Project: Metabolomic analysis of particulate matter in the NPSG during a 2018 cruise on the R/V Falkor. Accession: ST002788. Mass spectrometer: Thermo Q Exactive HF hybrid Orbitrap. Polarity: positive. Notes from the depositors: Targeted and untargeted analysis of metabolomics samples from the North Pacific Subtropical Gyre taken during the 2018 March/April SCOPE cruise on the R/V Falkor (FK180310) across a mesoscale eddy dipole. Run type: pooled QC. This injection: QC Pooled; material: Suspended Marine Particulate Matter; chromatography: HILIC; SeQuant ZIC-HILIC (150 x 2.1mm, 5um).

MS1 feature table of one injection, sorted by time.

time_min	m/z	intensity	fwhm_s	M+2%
11.83	217.007	2.9e4	9	-
11.84	235.913	1.4e5	593	-
11.84	306.191	7.3e4	21	-
11.84	140.082	6.3e4	79	-
11.84	83.018	5.2e4	190	-
11.84	182.078	5.2e4	176	-
11.84	284.295	3.9e4	56	-
11.84	302.196	3.3e4	57	-
11.84	121.065	3.3e4	55	-
11.84	135.067	2.8e4	21	-
11.86	207.073	5.3e4	77	-
11.86	112.087	4.3e4	51	-
11.86	237.911	4.1e4	177	-
11.86	100.087	3.7e4	12	-
11.86	306.155	3.6e4	37	-
11.86	382.244	3.3e4	32	-
11.86	227.277	3.3e4	9	-
11.86	273.133	3.1e4	15	-
11.86	199.181	3.1e4	80	-
11.86	139.098	3.0e4	13	-
11.86	209.154	2.9e4	37	-
11.86	299.149	2.7e4	19	-
11.86	220.119	2.7e4	6	-
11.86	294.191	2.6e4	7	-
11.87	199.006	7.8e4	210	-
11.87	269.035	5.5e4	160	-
11.87	116.119	4.3e4	100	-
11.87	278.212	4.1e4	61	-
11.87	236.113	3.8e4	12	-
11.87	328.978	2.9e4	22	-
11.87	225.149	2.9e4	10	-
11.87	436.255	2.7e4	7	-
11.87	312.911	2.6e4	5	-
11.89	318.112	4.2e4	37	-
11.89	415.982	2.8e4	15	-
11.89	199.133	2.7e4	16	-
11.89	154.123	2.7e4	6	-
11.90	86.072	5.1e4	83	-
11.90	115.557	3.7e4	35	-
11.90	142.123	3.4e4	26	-
11.90	243.207	3.0e4	33	-
11.92	60.058	3.8e4	31	-
11.92	408.223	3.7e4	18	-
11.92	135.117	3.7e4	123	-
11.92	502.916	3.7e4	35	-
11.92	167.093	3.6e4	69	-
11.92	647.884	3.4e4	14	-
11.92	353.982	3.2e4	14	-
11.92	228.233	3.0e4	25	-
11.92	244.191	3.0e4	16	-
11.92	116.989	2.9e4	20	-
11.93	222.149	3.6e4	48	-
11.93	316.000	2.8e4	5	-
11.95	280.002	2.7e4	8	-
11.96	256.264	3.5e4	69	-
11.96	192.138	3.1e4	56	-
11.96	115.095	2.8e4	25	-
11.96	346.223	2.8e4	7	-
11.98	336.326	4.9e4	315	-
11.98	88.051	3.2e4	15	-
11.98	178.123	2.8e4	22	-
11.98	67.042	2.6e4	15	-
11.99	498.951	6.0e4	164	-
11.99	414.981	5.7e4	126	-
11.99	439.995	5.2e4	55	-
11.99	438.998	3.8e4	100	-
11.99	292.139	3.1e4	11	-
11.99	394.007	3.1e4	10	-
11.99	220.118	2.6e4	12	-
12.01	156.983	5.1e4	175	-
12.01	285.170	4.3e4	174	-
12.01	273.133	2.6e4	9	-
12.02	60.058	4.0e4	15	-
12.02	160.097	2.8e4	23	-
12.02	138.066	2.7e4	12	-
12.04	124.004	6.7e4	209	-
12.04	232.119	3.5e4	33	-
12.04	168.102	3.5e4	121	-
12.04	231.123	3.1e4	12	-
12.04	290.196	3.1e4	27	-
12.04	165.128	3.0e4	24	-
12.04	108.081	3.0e4	28	-
12.04	341.196	2.6e4	8	-
12.05	145.986	1.5e5	679	-
12.05	163.098	3.5e4	37	-
12.05	219.990	3.2e4	17	-
12.05	184.057	2.7e4	10	-
12.07	227.212	2.6e4	6	-
12.08	142.048	3.6e4	38	-
12.08	456.959	3.2e4	9	-
12.08	279.159	3.1e4	19	-
12.10	176.026	4.5e4	210	-
12.11	267.977	4.1e4	109	-
12.11	153.128	2.8e4	24	-
12.11	147.117	2.7e4	14	-
12.11	366.213	2.6e4	12	-
12.13	131.070	4.6e4	224	-
12.13	332.207	2.6e4	14	-
12.15	196.133	2.6e4	11	-
12.16	85.077	5.5e4	61	-
